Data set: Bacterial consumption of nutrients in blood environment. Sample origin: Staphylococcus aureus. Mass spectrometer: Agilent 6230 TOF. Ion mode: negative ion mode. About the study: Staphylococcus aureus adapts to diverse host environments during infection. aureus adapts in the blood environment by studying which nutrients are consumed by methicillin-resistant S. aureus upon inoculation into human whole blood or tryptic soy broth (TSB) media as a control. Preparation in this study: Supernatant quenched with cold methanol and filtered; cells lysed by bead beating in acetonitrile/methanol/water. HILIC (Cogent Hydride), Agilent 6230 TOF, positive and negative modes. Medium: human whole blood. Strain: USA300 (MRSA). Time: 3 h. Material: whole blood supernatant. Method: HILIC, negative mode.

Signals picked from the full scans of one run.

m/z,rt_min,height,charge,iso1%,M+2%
316.946,6.53,1.3e5,-,-,-
520.908,6.57,1.6e5,-,-,-
672.857,6.92,5.5e4,1,17,-
740.844,6.92,4.7e4,-,-,-
808.832,6.92,3.8e4,-,-,-
723.501,6.97,1.6e5,1,42,13
791.488,6.97,8.9e4,1,47,15
604.870,7.07,5.5e4,-,-,-
536.882,7.08,5.6e4,-,-,-
468.895,7.77,5.4e4,-,-,-
400.907,7.82,5.4e4,1,11,-
620.844,7.87,4.1e4,-,-,-
688.831,7.87,3.9e4,-,-,-
552.856,8.20,4.0e4,-,-,-
332.920,8.33,5.7e4,1,9,-
484.869,8.43,3.8e4,-,-,-
699.476,8.45,6.4e4,1,56,-
416.881,8.85,4.0e4,-,-,-
348.894,8.95,4.4e4,-,-,-
432.856,9.12,3.8e4,-,-,-
280.907,9.15,5.6e4,-,-,-
949.668,9.17,6.3e4,1,59,20
212.920,9.22,5.5e4,-,-,-
128.958,9.27,3.4e5,-,-,-
364.868,9.27,4.5e4,-,-,-
301.000,9.35,8.9e4,-,-,-
302.998,9.35,4.1e4,-,-,-
233.097,9.55,5.6e4,-,-,-
196.945,9.73,1.3e5,-,-,-
459.325,9.97,1.4e5,-,-,-
218.932,10.02,6.4e4,-,-,-
460.329,10.13,5.2e4,-,-,-
330.077,10.23,4.0e4,-,-,-
573.318,10.28,1.0e5,1,38,-
98.971,10.28,8.0e4,-,-,-
321.081,10.28,4.7e4,-,-,-
100.967,10.35,5.2e4,-,-,-
144.976,10.45,2.7e5,-,-,-
279.108,10.55,1.9e5,1,14,-
233.097,10.55,9.3e4,1,14,-
348.099,10.55,8.9e4,-,-,-
296.099,10.55,5.0e4,1,19,-
347.096,10.60,5.2e5,-,-,-
337.076,10.65,5.2e4,1,16,-
264.933,10.85,1.2e5,-,-,-
364.086,10.86,7.5e4,1,22,-
302.099,10.98,6.7e4,1,17,-
378.102,11.00,4.4e4,-,-,-
126.986,11.01,6.6e4,-,-,-
218.935,11.03,8.4e4,-,-,-
330.077,11.05,1.3e5,1,13,-
216.933,11.06,1.1e5,-,-,-
332.921,11.08,4.2e4,-,-,-
262.089,11.08,4.1e4,-,-,-
302.099,11.23,7.7e4,1,11,-
132.867,11.28,5.2e4,-,-,-
180.972,11.30,6.4e5,-,-,-
134.864,11.35,5.8e4,-,-,-
102.956,11.40,6.7e4,-,-,-
316.946,11.43,4.6e4,-,-,-
306.010,11.50,5.1e4,-,-,-
154.061,11.63,1.3e6,1,8,1
290.036,11.63,6.6e5,1,11,2
222.048,11.63,4.1e5,1,13,-
268.054,11.63,3.8e5,1,10,3
331.112,11.65,3.0e5,1,17,2
239.039,11.65,1.5e5,1,10,-
309.130,11.65,1.3e5,1,17,-
308.133,11.65,1.3e5,-,-,-
252.044,11.65,4.6e4,1,15,44
199.069,11.71,4.9e4,-,-,-
322.148,11.73,4.9e4,-,-,-
267.056,11.75,2.1e5,-,-,-
119.035,11.76,4.6e5,1,7,-
216.058,11.76,5.2e4,-,-,-
299.169,11.78,1.3e5,1,15,-
213.084,11.78,1.1e5,-,-,-
281.072,11.80,7.0e5,1,10,2
307.150,11.80,1.3e5,-,-,-
297.045,11.80,3.9e4,-,-,-
173.103,11.83,1.7e5,1,10,-
241.090,11.83,1.2e5,1,15,11
309.079,11.83,6.7e4,-,-,-
287.096,11.83,4.7e4,1,17,-
313.184,11.90,2.4e5,1,16,2
230.074,11.90,2.3e5,-,-,-
145.096,11.90,9.2e4,-,-,-
204.967,11.90,7.0e4,-,-,-
272.951,11.90,5.7e4,-,-,-
212.964,11.91,2.0e5,-,-,-
291.202,11.91,4.4e4,1,19,-
203.055,11.91,3.9e4,-,-,-
218.961,11.93,3.9e4,-,-,-
270.955,11.95,5.9e4,-,-,-
248.960,11.96,1.0e6,1,6,-
233.028,11.96,6.7e5,1,10,1
140.985,11.96,1.4e5,1,8,-
254.960,11.96,6.2e4,1,15,-
142.981,11.98,4.0e5,1,8,-
208.972,11.98,9.8e4,1,8,-
210.968,12.00,5.8e5,1,8,-
80.975,12.00,3.5e5,1,2,35
311.167,12.00,4.2e4,1,21,-
182.030,12.00,4.0e4,-,-,-
325.183,12.00,3.8e4,1,24,-
61.989,12.01,6.1e5,-,-,-
197.962,12.01,3.7e5,1,4,1
129.975,12.01,1.5e5,-,-,-
146.967,12.01,1.2e5,-,-,-
134.865,12.01,7.3e4,-,-,-
132.867,12.01,6.3e4,-,-,-
132.952,12.01,4.5e4,-,-,-
159.975,12.01,3.9e4,-,-,-
119.946,12.03,4.0e4,-,-,-
982.989,12.05,1.3e5,1,23,5
170.943,12.05,6.8e4,-,-,-
204.960,12.08,4.0e4,-,-,-
160.841,12.10,1.1e5,1,4,86
158.979,12.11,1.4e5,-,-,-
288.935,12.20,9.3e4,1,22,-
172.830,12.28,2.8e5,1,7,47
170.832,12.30,3.6e5,-,-,-
168.835,12.31,2.4e5,-,-,-
434.870,12.38,6.1e4,-,-,-
418.892,12.40,4.1e4,-,-,-
174.955,12.41,4.3e5,-,-,-
180.861,12.41,2.2e5,1,9,72
178.863,12.41,2.0e5,-,-,-
304.912,12.41,1.6e5,1,9,-
136.870,12.41,9.3e4,1,9,70
134.873,12.41,8.3e4,-,-,-
184.856,12.41,6.0e4,-,-,-
372.901,12.53,3.9e4,-,-,-
178.972,12.61,5.1e4,-,-,-
206.968,12.63,6.2e4,-,-,-
232.950,12.73,5.9e4,-,-,-
180.972,12.75,5.1e5,1,4,2
152.977,12.75,8.8e4,-,-,-
154.973,12.76,4.1e5,1,3,-
230.955,12.78,3.3e5,1,9,-
214.960,12.78,2.7e5,1,9,14
188.960,12.78,1.4e5,-,-,-
204.956,12.80,1.6e5,-,-,-
128.973,12.80,7.4e4,-,-,-
256.947,12.80,7.3e4,1,9,-
240.953,12.80,5.5e4,-,-,-
264.942,12.83,2.2e5,1,13,33
280.937,12.85,1.1e5,1,13,74
254.940,12.90,3.7e4,-,-,-
290.941,12.93,6.0e4,-,-,-
162.838,12.96,4.2e4,-,-,-
160.841,13.00,4.7e4,-,-,-
238.943,13.01,6.5e4,-,-,-
222.951,13.05,6.1e4,-,-,-
274.947,13.05,4.5e4,1,15,23
298.936,13.06,5.6e4,-,-,-
182.030,15.18,4.3e4,-,-,-
96.961,16.04,1.1e5,-,-,-
155.006,16.18,4.3e4,-,-,-
155.004,16.78,3.8e4,-,-,-
